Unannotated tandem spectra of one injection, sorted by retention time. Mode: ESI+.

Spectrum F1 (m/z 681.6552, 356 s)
189.088  25
196.074  24
319.184  24
341.209  31
342.210  27
343.225  100
344.232  32
355.155  30
359.214  37
552.308  32

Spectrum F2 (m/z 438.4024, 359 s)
147.044  19
148.048  7
153.821  6
164.071  10
165.074  9
200.044  7
278.161  6
406.212  100
407.215  22
408.223  26

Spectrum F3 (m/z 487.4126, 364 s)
175.085  54
209.077  89
225.136  50
250.139  51
252.075  51
278.172  100
304.187  77
383.163  60
473.254  50
485.290  95

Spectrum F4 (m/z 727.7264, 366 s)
141.065  82
153.048  77
273.144  88
276.116  75
319.214  75
371.160  95
409.253  83
431.040  92
433.047  100
453.658  82

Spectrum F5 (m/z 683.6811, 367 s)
153.093  79
229.095  95
285.066  86
298.147  74
299.082  83
344.226  83
383.224  83
551.309  83
640.281  82
681.404  100

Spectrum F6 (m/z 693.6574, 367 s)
231.097  45
232.103  11
235.060  8
341.207  27
341.247  8
357.186  8
359.217  100
360.220  20
382.205  10
691.368  8

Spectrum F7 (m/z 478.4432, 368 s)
137.093  84
193.083  84
216.987  81
302.136  81
393.193  83
400.212  98
401.157  88
408.160  95
462.120  83
476.552  100

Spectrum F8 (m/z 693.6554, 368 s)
105.068  7
231.098  39
271.131  7
339.159  6
341.209  22
342.212  7
359.219  100
360.220  25
375.178  6
553.287  7

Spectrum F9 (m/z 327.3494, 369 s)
129.071  27
145.096  23
153.090  31
159.113  27
175.146  27
197.126  24
214.169  24
235.147  23
309.216  29
325.215  100

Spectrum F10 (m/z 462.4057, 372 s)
149.055  36
162.014  38
200.237  39
243.901  43
253.155  37
357.171  37
360.211  42
426.266  76
460.220  100
460.306  50

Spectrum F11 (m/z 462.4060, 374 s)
161.060  56
179.062  51
223.099  52
261.846  49
399.212  81
406.155  48
426.270  67
427.265  75
460.223  100
460.308  56

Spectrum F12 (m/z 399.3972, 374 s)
201.127  53
203.105  70
222.119  100
279.155  52
281.149  61
301.142  61
321.203  59
357.173  85
371.211  51
397.228  55

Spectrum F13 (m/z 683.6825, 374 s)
169.103  31
173.132  31
191.066  86
239.095  30
321.205  31
345.203  100
346.203  35
363.182  56
383.163  42
384.221  34

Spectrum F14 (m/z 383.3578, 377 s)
161.060  12
175.036  14
177.051  100
178.056  23
183.141  12
217.077  14
258.149  17
295.165  12
365.205  16
381.249  12

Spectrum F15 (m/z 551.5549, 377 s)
171.063  77
176.069  66
183.098  100
253.196  59
263.126  66
275.122  66
292.144  61
298.167  66
335.180  54
488.247  59

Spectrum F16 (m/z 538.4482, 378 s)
105.068  92
137.095  71
215.044  100
219.181  89
267.056  78
279.126  76
345.040  73
383.775  79
462.218  76
499.172  97

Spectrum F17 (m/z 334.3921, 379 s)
147.074  14
177.122  16
205.084  16
235.129  100
301.212  12
302.219  13
315.238  13
319.224  23
332.227  66
332.325  15

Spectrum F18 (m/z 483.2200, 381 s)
134.095  11
135.078  7
209.120  9
247.084  7
447.066  100
448.070  17
449.065  58
450.072  11
451.064  14
452.249  12

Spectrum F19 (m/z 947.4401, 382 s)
447.065  73
448.068  18
449.064  68
451.066  14
483.044  79
484.048  19
485.040  100
486.044  28
487.034  30
488.036  12

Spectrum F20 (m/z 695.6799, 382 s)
151.036  17
191.068  9
341.207  18
342.209  7
343.227  8
359.218  100
360.219  19
361.234  11
381.201  8
385.225  8

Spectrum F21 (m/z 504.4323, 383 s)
97.105  68
186.006  66
188.068  79
214.126  68
329.192  80
331.181  69
375.180  89
379.705  70
444.223  100
446.222  78

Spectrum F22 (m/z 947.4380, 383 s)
447.065  100
448.067  26
449.065  50
450.061  22
451.065  21
483.041  88
484.049  31
485.040  98
486.041  35
487.038  29

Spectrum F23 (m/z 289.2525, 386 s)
123.113  93
145.102  71
155.009  69
159.111  95
163.107  94
186.814  69
194.049  69
213.129  86
251.194  100
287.202  94

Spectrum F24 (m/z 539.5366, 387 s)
123.136  4
167.034  5
274.219  4
289.107  4
289.145  100
290.150  21
291.143  4
307.157  91
308.158  22
325.162  5

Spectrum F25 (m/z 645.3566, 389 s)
319.081  22
331.223  95
332.229  21
349.026  22
377.204  27
408.102  100
410.096  42
541.326  21
609.143  30
611.152  31

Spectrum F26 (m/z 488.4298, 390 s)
192.099  66
232.093  61
304.111  55
331.229  65
428.246  62
443.169  63
449.063  81
451.058  70
452.279  100
453.271  66

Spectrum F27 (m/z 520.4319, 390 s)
152.995  32
162.131  37
229.035  31
289.145  48
307.158  100
308.154  38
331.224  58
354.917  31
441.247  38
450.107  31

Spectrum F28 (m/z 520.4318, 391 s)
249.185  62
251.197  93
289.144  92
307.155  69
331.219  99
355.220  64
401.199  68
421.232  100
517.250  68
518.368  62

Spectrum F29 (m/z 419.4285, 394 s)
122.096  92
255.189  66
288.074  63
321.206  100
321.242  61
322.105  62
335.126  64
357.172  76
361.125  70
377.199  83

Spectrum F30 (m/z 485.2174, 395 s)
161.063  100
170.925  68
192.100  75
434.245  61
447.067  68
449.061  61
450.238  71
451.271  61
452.239  70
482.222  83

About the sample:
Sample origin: Cyanobacteria
Mass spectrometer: maXis
Preparation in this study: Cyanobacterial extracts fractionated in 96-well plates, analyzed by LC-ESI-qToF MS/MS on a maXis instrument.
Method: LC-ESI-qToF MS/MS, maXis
Project: Cyanobacteria
